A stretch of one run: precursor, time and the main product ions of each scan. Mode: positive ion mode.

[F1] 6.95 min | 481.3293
m/z 481.3311 : 100%; 317.2481 : 14%; 104.1116 : 5%; 184.0777 : 5%; 187.0409 : 5%; 318.2553 : 5%; 165.0955 : 3%; 86.1018 : 3%; 479.3185 : 2%; 125.0053 : 2%; 308.2965 : 2%; 188.0448 : 2%; 293.2777 : 1%; 375.1971 : 1%; 181.0330 : 1%; 317.2146 : 1%; 109.1049 : 1%.

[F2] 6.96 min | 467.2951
m/z 467.2928 : 100%; 149.1010 : 30%; 189.1319 : 20%; 465.2999 : 19%; 292.3047 : 6%; 180.1063 : 6%; 427.2809 : 6%; 411.3618 : 6%; 175.1157 : 6%; 147.1184 : 5%; 320.2081 : 5%; 337.2073 : 5%.

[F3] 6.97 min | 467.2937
m/z 467.2954 : 100%; 149.1011 : 38%; 465.3062 : 27%; 189.1308 : 22%; 292.2991 : 9%; 427.2868 : 9%; 150.1041 : 7%; 447.2533 : 7%; 337.2133 : 6%; 190.1329 : 6%; 133.1043 : 5%; 389.2179 : 5%.

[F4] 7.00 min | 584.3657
m/z 584.3660 : 100%; 548.3567 : 28%; 548.8568 : 17%; 131.0743 : 10%; 549.3615 : 7%; 299.1402 : 3%; 259.1421 : 3%; 103.0827 : 3%; 230.1231 : 3%; 201.1038 : 3%; 549.8585 : 3%; 133.0878 : 2%; 519.3320 : 2%; 81.0380 : 2%; 117.0966 : 2%; 435.2581 : 2%; 581.4437 : 2%; 132.0781 : 1%; 337.2144 : 1%; 327.1810 : 1%; 582.3569 : 1%.

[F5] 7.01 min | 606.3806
m/z 606.3800 : 100%; 570.3674 : 30%; 570.8707 : 22%; 131.0740 : 16%; 571.3662 : 7%; 603.4240 : 4%; 571.8758 : 3%; 142.9425 : 3%; 103.0793 : 3%; 288.1630 : 2%; 136.9254 : 2%; 117.0957 : 2%; 603.3516 : 2%; 604.3986 : 2%; 120.0875 : 2%; 201.0923 : 2%; 233.1778 : 2%; 189.1179 : 2%; 190.9590 : 2%.

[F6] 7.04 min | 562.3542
m/z 562.3525 : 100%; 526.3435 : 26%; 526.8464 : 23%; 131.0752 : 10%; 527.3429 : 6%; 103.0804 : 3%; 429.3042 : 3%; 259.1389 : 3%; 355.2645 : 3%; 491.3116 : 2%; 201.1007 : 2%; 99.0850 : 2%; 117.0964 : 2%; 210.1058 : 2%; 230.1188 : 2%; 559.3466 : 2%; 155.1138 : 1%; 559.3849 : 1%; 443.2599 : 1%.

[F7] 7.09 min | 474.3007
m/z 474.3018 : 100%; 438.2912 : 37%; 438.7943 : 25%; 201.1040 : 7%; 230.1255 : 6%; 439.2939 : 6%; 165.0943 : 4%; 95.0925 : 4%; 201.0083 : 4%; 121.1035 : 4%; 152.0366 : 4%; 430.3035 : 4%; 246.0318 : 4%; 81.0727 : 3%; 139.0254 : 3%; 189.1312 : 3%.

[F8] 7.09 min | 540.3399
m/z 540.3391 : 100%; 504.3301 : 5%; 175.1393 : 2%; 504.8310 : 2%; 498.4980 : 2%; 132.1088 : 2%; 442.4889 : 2%; 497.3570 : 2%; 511.3366 : 2%; 419.2286 : 1%; 511.8365 : 1%; 505.3247 : 1%; 103.0446 : 1%; 201.1008 : 1%; 524.1158 : 1%; 131.0739 : 1%; 535.3094 : 1%; 117.0936 : 1%; 361.1856 : 1%; 99.0859 : 1%.

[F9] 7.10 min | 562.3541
m/z 562.3531 : 100%; 526.3427 : 7%; 526.8420 : 5%; 533.3559 : 3%; 131.0762 : 3%; 117.0960 : 2%; 313.1988 : 2%; 347.1711 : 2%; 559.3478 : 1%; 165.0876 : 1%; 175.1399 : 1%; 103.0417 : 1%; 491.3119 : 1%; 355.2673 : 1%.

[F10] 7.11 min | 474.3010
m/z 474.3018 : 100%; 438.2918 : 32%; 438.7923 : 21%; 439.2926 : 7%; 123.1220 : 5%; 281.1485 : 5%; 165.0939 : 5%; 230.1246 : 5%; 201.0976 : 4%; 133.1093 : 4%; 139.0287 : 4%; 194.1109 : 4%; 149.1023 : 4%; 135.1215 : 3%; 181.0826 : 3%; 280.0204 : 3%; 171.1270 : 3%; 430.2908 : 3%; 160.0601 : 3%; 131.0764 : 3%; 201.0130 : 3%; 93.0751 : 3%; 174.0933 : 3%; 228.0244 : 3%.

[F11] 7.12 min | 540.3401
m/z 540.3410 : 100%; 511.3395 : 3%; 504.3322 : 2%; 117.0961 : 2%; 504.8287 : 2%; 132.1067 : 2%; 511.8421 : 2%; 497.3658 : 2%; 131.0766 : 2%; 230.1206 : 2%; 303.1447 : 1%; 175.1377 : 1%; 535.3122 : 1%; 507.5044 : 1%; 419.2262 : 1%; 99.0841 : 1%; 477.2751 : 1%; 103.0433 : 1%; 389.2440 : 1%; 252.1585 : 1%; 442.4697 : 1%; 498.3623 : 1%; 395.4799 : 1%.

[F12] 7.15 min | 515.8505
m/z 433.2466 : 100%; 513.3621 : 80%; 482.3106 : 74%; 317.1596 : 73%; 489.3295 : 70%; 131.0752 : 60%; 514.2679 : 59%; 489.8264 : 51%; 99.0856 : 49%.

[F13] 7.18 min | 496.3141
m/z 496.3131 : 100%; 116.0749 : 6%; 155.0133 : 4%; 389.2192 : 4%; 494.3546 : 4%; 467.8110 : 3%; 467.3109 : 3%; 179.0802 : 2%; 403.2491 : 2%; 107.0904 : 2%.

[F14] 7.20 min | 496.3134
m/z 496.3134 : 100%; 467.3116 : 9%; 155.0165 : 4%; 116.0764 : 4%; 389.2169 : 3%; 447.2820 : 3%; 429.2949 : 3%; 479.3429 : 2%; 184.0793 : 2%; 109.1046 : 2%; 124.0797 : 2%.

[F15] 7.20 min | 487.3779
m/z 487.3772 : 100%; 447.2571 : 13%; 485.3617 : 13%; 419.1782 : 7%; 459.3220 : 7%; 485.3040 : 6%; 422.8279 : 6%; 109.1098 : 6%.

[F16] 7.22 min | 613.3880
m/z 613.3864 : 100%; 577.3789 : 23%; 577.8799 : 15%; 131.0749 : 10%; 578.3848 : 7%; 103.0795 : 5%; 117.0961 : 2%; 201.0998 : 2%; 610.3736 : 2%; 578.8785 : 2%; 175.1381 : 2%; 230.1254 : 2%; 327.1841 : 2%; 259.1396 : 1%.

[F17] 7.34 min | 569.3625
m/z 569.3610 : 100%; 117.0974 : 3%; 165.0943 : 3%; 540.3555 : 2%; 533.3475 : 2%; 361.1846 : 2%; 419.2269 : 1%; 540.8737 : 1%; 477.2695 : 1%; 175.1381 : 1%; 535.3109 : 1%; 533.8506 : 1%; 362.1872 : 1%; 142.9421 : 1%; 131.0752 : 1%; 103.0455 : 1%; 233.1808 : 1%; 303.1479 : 1%; 313.1985 : 1%; 541.3690 : 1%; 157.1277 : 1%; 429.2863 : 1%; 147.0710 : 1%; 420.2337 : 1%.

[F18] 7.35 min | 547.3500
m/z 547.3484 : 100%; 117.0968 : 3%; 511.3333 : 3%; 523.3315 : 2%; 518.3468 : 2%; 505.3220 : 2%; 518.8485 : 2%; 511.8416 : 2%; 131.0755 : 2%; 433.2388 : 2%; 375.2049 : 1%; 512.3403 : 1%; 175.1400 : 1%; 545.3514 : 1%; 519.3408 : 1%; 487.3211 : 1%; 429.2933 : 1%; 317.1623 : 1%; 103.0436 : 1%; 115.0815 : 1%; 447.2895 : 1%; 491.2844 : 1%.

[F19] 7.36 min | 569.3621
m/z 569.3602 : 100%; 165.0955 : 5%; 142.9430 : 2%; 117.0965 : 2%; 533.3516 : 2%; 540.3553 : 2%; 166.0991 : 2%; 533.8428 : 2%; 103.0427 : 2%; 361.1871 : 2%; 477.2723 : 1%; 81.0372 : 1%; 371.2381 : 1%; 540.8718 : 1%; 419.2291 : 1%; 535.3151 : 1%; 131.0770 : 1%; 108.0945 : 1%; 567.3658 : 1%; 87.0506 : 1%; 175.1402 : 1%; 117.0745 : 1%; 255.1630 : 1%; 303.1497 : 1%; 541.3663 : 1%; 89.0655 : 1%; 209.0958 : 1%.

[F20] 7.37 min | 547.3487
m/z 547.3481 : 100%; 518.3418 : 3%; 511.3368 : 2%; 375.2018 : 2%; 117.0956 : 2%; 523.3351 : 2%; 317.1558 : 2%; 518.8434 : 2%; 175.1353 : 1%; 545.3597 : 1%; 506.3181 : 1%; 505.3239 : 1%; 519.3386 : 1%; 103.0449 : 1%; 511.8389 : 1%; 371.2461 : 1%; 491.2819 : 1%; 433.2455 : 1%; 357.1909 : 1%; 429.2807 : 1%; 255.1584 : 1%; 108.0923 : 1%; 501.3226 : 1%; 447.2968 : 1%; 524.3377 : 1%; 131.0761 : 1%.

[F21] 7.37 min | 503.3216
m/z 503.3220 : 100%; 467.3097 : 47%; 467.8127 : 23%; 501.3511 : 17%; 468.3147 : 8%; 131.0748 : 6%; 501.3080 : 6%; 194.1107 : 5%; 117.0971 : 4%; 468.8160 : 3%; 500.3553 : 3%; 230.1222 : 3%.

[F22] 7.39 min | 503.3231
m/z 503.3214 : 100%; 501.3574 : 65%; 467.3111 : 37%; 467.8141 : 27%; 131.0752 : 6%; 468.3137 : 5%; 135.1217 : 4%; 199.1542 : 4%; 500.3955 : 4%.

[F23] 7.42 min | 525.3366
m/z 525.3356 : 100%; 184.0768 : 10%; 341.3112 : 4%; 496.3262 : 4%; 104.1124 : 3%; 389.2234 : 2%; 489.3397 : 2%; 490.3367 : 2%; 331.1768 : 2%; 115.0821 : 2%; 175.1366 : 2%; 496.8392 : 2%; 117.0872 : 2%; 117.0579 : 2%.

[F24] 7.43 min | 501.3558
m/z 501.3556 : 100%; 467.3146 : 13%; 499.3788 : 6%; 499.3314 : 5%; 498.3698 : 3%; 498.3266 : 2%; 467.8105 : 2%; 468.3137 : 2%; 131.0721 : 2%.

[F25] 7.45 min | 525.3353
m/z 525.3352 : 100%; 184.0770 : 9%; 496.3382 : 6%; 389.2184 : 4%; 522.3249 : 2%; 505.3012 : 2%; 496.8341 : 2%; 104.1125 : 2%; 117.0574 : 2%; 117.0955 : 2%; 355.2163 : 2%.

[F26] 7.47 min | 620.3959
m/z 620.3951 : 100%; 584.3844 : 18%; 131.0758 : 17%; 584.8865 : 15%; 585.3825 : 5%; 321.2438 : 5%; 353.2049 : 5%; 540.0075 : 3%; 617.3644 : 3%; 617.4073 : 3%; 165.0987 : 2%; 189.1152 : 2%; 175.1361 : 2%; 103.0798 : 2%; 230.1189 : 2%; 148.0076 : 2%; 83.0920 : 2%; 371.2122 : 2%; 385.2117 : 2%; 201.1004 : 2%.

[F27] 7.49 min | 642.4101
m/z 642.4084 : 100%; 469.3667 : 14%; 165.0955 : 11%; 606.3968 : 8%; 606.8953 : 7%; 131.0743 : 6%; 117.0956 : 5%; 470.3636 : 4%; 175.1376 : 4%; 613.4047 : 3%; 233.1783 : 3%; 607.4035 : 3%; 199.0268 : 3%; 613.9079 : 3%; 343.2214 : 2%; 487.3197 : 2%; 341.1221 : 2%; 640.4091 : 2%; 321.2428 : 1%.

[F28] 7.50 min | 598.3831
m/z 598.3828 : 100%; 562.3717 : 15%; 131.0759 : 8%; 562.8771 : 6%; 175.1382 : 3%; 563.3813 : 3%; 117.0973 : 2%; 569.3761 : 1%; 103.0798 : 1%; 462.2642 : 1%; 535.3116 : 1%.

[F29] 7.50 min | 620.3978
m/z 620.3954 : 100%; 584.8887 : 9%; 584.3865 : 8%; 131.0756 : 5%; 175.1354 : 3%; 585.3929 : 3%; 321.2406 : 3%; 117.0971 : 3%; 540.0109 : 2%; 617.4388 : 2%; 353.2088 : 2%; 591.3901 : 2%; 618.3752 : 1%; 103.0811 : 1%; 585.9044 : 1%; 233.1773 : 1%; 289.1258 : 1%; 371.2368 : 1%.

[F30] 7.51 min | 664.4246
m/z 664.4205 : 100%; 117.0944 : 7%; 628.4041 : 5%; 175.1346 : 3%; 628.9090 : 3%; 635.4127 : 3%; 661.4612 : 2%; 609.3432 : 2%; 133.0900 : 2%; 629.4190 : 2%; 662.4744 : 2%; 493.2658 : 2%; 377.1935 : 2%; 131.0782 : 2%; 635.9136 : 1%.

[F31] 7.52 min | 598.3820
m/z 598.3825 : 100%; 117.0952 : 4%; 562.3734 : 4%; 562.8707 : 3%; 175.1382 : 2%; 569.3851 : 2%; 563.3776 : 1%; 115.0802 : 1%; 313.2015 : 1%; 361.1875 : 1%; 81.0374 : 1%; 131.0748 : 1%; 103.0450 : 1%; 233.1791 : 1%; 457.3357 : 1%; 123.0501 : 1%; 331.2061 : 1%; 205.1121 : 1%; 389.2513 : 1%; 478.2806 : 1%; 403.3658 : 1%; 593.3551 : 1%.

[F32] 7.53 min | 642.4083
m/z 642.4090 : 100%; 469.3678 : 6%; 117.0961 : 5%; 165.0937 : 5%; 175.1366 : 4%; 131.0748 : 3%; 606.3725 : 2%; 613.9081 : 2%; 99.0863 : 2%; 613.4007 : 2%; 233.1779 : 2%; 470.3730 : 2%; 450.2425 : 2%; 333.1563 : 2%; 449.2396 : 2%; 623.3642 : 1%; 606.9017 : 1%; 189.1165 : 1%; 391.1889 : 1%; 507.2771 : 1%; 487.3185 : 1%; 275.1142 : 1%; 157.1072 : 1%; 313.2007 : 1%; 429.3822 : 1%; 565.3623 : 1%; 115.0791 : 1%; 542.2573 : 1%; 606.8517 : 1%; 331.2122 : 1%.

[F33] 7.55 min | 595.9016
m/z 175.1371 : 100%; 569.3824 : 90%; 117.0946 : 84%; 361.1884 : 60%; 477.2649 : 59%; 562.3726 : 51%; 103.0445 : 46%; 593.3541 : 43%; 419.2206 : 35%; 313.2001 : 32%; 99.0870 : 30%; 562.8741 : 30%; 131.0751 : 29%; 303.1444 : 28%; 233.1781 : 27%; 592.9034 : 26%; 157.1300 : 26%; 429.2882 : 25%; 569.8860 : 24%; 151.0817 : 23%; 592.3866 : 22%; 535.3135 : 21%; 87.0495 : 20%; 193.0670 : 20%; 136.0474 : 20%; 457.3343 : 20%; 142.9419 : 19%; 59.0569 : 17%; 314.2063 : 17%; 447.2957 : 17%; 536.3169 : 17%.

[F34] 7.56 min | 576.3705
m/z 576.3696 : 100%; 540.3558 : 3%; 117.0958 : 2%; 233.1783 : 2%; 175.1362 : 2%; 131.0740 : 2%; 491.2816 : 2%; 540.8612 : 2%; 547.3698 : 1%; 99.0856 : 1%; 79.0725 : 1%; 317.1631 : 1%; 255.1590 : 1%; 573.3620 : 1%; 87.0492 : 1%; 375.1992 : 1%; 103.0448 : 1%; 547.8822 : 1%; 549.3255 : 1%; 108.0919 : 1%; 574.3613 : 1%; 505.3244 : 1%; 115.0790 : 1%; 132.0778 : 1%; 433.2404 : 1%.

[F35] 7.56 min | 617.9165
m/z 591.3948 : 100%; 175.1383 : 80%; 117.0939 : 61%; 614.4097 : 51%; 103.0448 : 47%; 616.3524 : 45%; 584.3791 : 40%; 558.0224 : 39%; 347.1695 : 35%; 331.2142 : 32%; 579.3351 : 32%; 131.0754 : 32%; 405.2118 : 32%; 591.9041 : 32%; 584.8893 : 31%; 540.0061 : 31%; 313.1998 : 28%; 521.3014 : 26%; 615.4030 : 21%; 616.4077 : 20%; 231.0874 : 19%; 157.1280 : 18%.

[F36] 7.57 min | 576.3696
m/z 576.3692 : 100%; 117.0967 : 3%; 547.3735 : 3%; 175.1378 : 3%; 433.2447 : 2%; 547.8693 : 2%; 549.3237 : 2%; 276.0674 : 1%; 103.0450 : 1%; 540.3613 : 1%; 317.1579 : 1%; 176.1420 : 1%; 375.2015 : 1%; 99.0860 : 1%; 491.2820 : 1%; 87.0510 : 1%; 540.8649 : 1%; 376.2077 : 1%; 548.3656 : 1%; 233.1814 : 1%; 255.1555 : 1%; 371.2394 : 1%; 375.1657 : 1%; 132.0539 : 1%; 187.0905 : 1%; 95.0912 : 1%; 291.2049 : 1%; 157.1243 : 1%.

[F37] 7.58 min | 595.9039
m/z 175.1383 : 100%; 361.1866 : 94%; 569.3848 : 92%; 103.0452 : 80%; 535.3082 : 76%; 419.2314 : 70%; 117.0966 : 66%; 569.8854 : 59%; 477.2602 : 57%; 593.3528 : 51%; 233.1771 : 49%; 592.3907 : 46%; 157.1084 : 41%; 99.0856 : 40%; 186.1258 : 38%; 87.0508 : 38%; 371.2412 : 38%; 362.1855 : 33%; 131.0753 : 32%; 303.1413 : 31%; 562.3670 : 31%; 331.2101 : 29%; 570.3780 : 29%; 562.8719 : 29%; 201.1099 : 27%; 147.0710 : 26%; 115.0812 : 26%; 142.9454 : 25%; 151.0808 : 24%; 255.1577 : 23%; 487.3262 : 21%; 594.3572 : 21%.

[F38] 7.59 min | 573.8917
m/z 117.0969 : 100%; 276.0694 : 69%; 175.1358 : 59%; 540.3636 : 55%; 547.8719 : 51%; 157.1285 : 45%; 547.3664 : 45%; 103.0437 : 41%; 375.2002 : 40%; 550.3325 : 40%; 572.3329 : 39%; 87.0514 : 31%; 115.0793 : 30%; 491.2855 : 30%; 549.3273 : 27%; 570.8778 : 24%; 433.2421 : 23%; 571.3912 : 21%; 331.2109 : 20%; 540.8522 : 20%; 99.0858 : 20%; 255.1572 : 19%.

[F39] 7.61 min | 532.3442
m/z 532.3414 : 100%; 496.3345 : 41%; 496.8322 : 20%; 497.3305 : 12%; 131.0729 : 5%; 467.3214 : 4%.

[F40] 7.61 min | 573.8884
m/z 117.0966 : 100%; 103.0441 : 79%; 491.2844 : 79%; 375.2011 : 75%; 433.2441 : 75%; 175.1370 : 65%; 276.0681 : 64%; 572.3270 : 49%; 157.1242 : 48%; 547.3676 : 45%; 313.1985 : 44%; 547.8675 : 43%; 549.3260 : 42%; 131.0733 : 41%; 571.3903 : 41%; 540.8567 : 40%; 550.3366 : 36%; 115.0781 : 35%; 434.2418 : 34%; 87.0527 : 34%; 108.0938 : 33%; 389.2484 : 32%; 507.2538 : 31%.

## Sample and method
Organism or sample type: Mus musculus
Acquired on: impact
Treatment: Trypanosoma cruzi infection (CL+Luc)
Material: feces
Extract: 50% methanol
Latitude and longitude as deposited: 32.84 N, 117.26 W
Infection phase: pre
Method: LC-MS C18 positive ESI, maXis Impact
Time: day 0 post-infection
Health: Chagas disease (infected)
Repository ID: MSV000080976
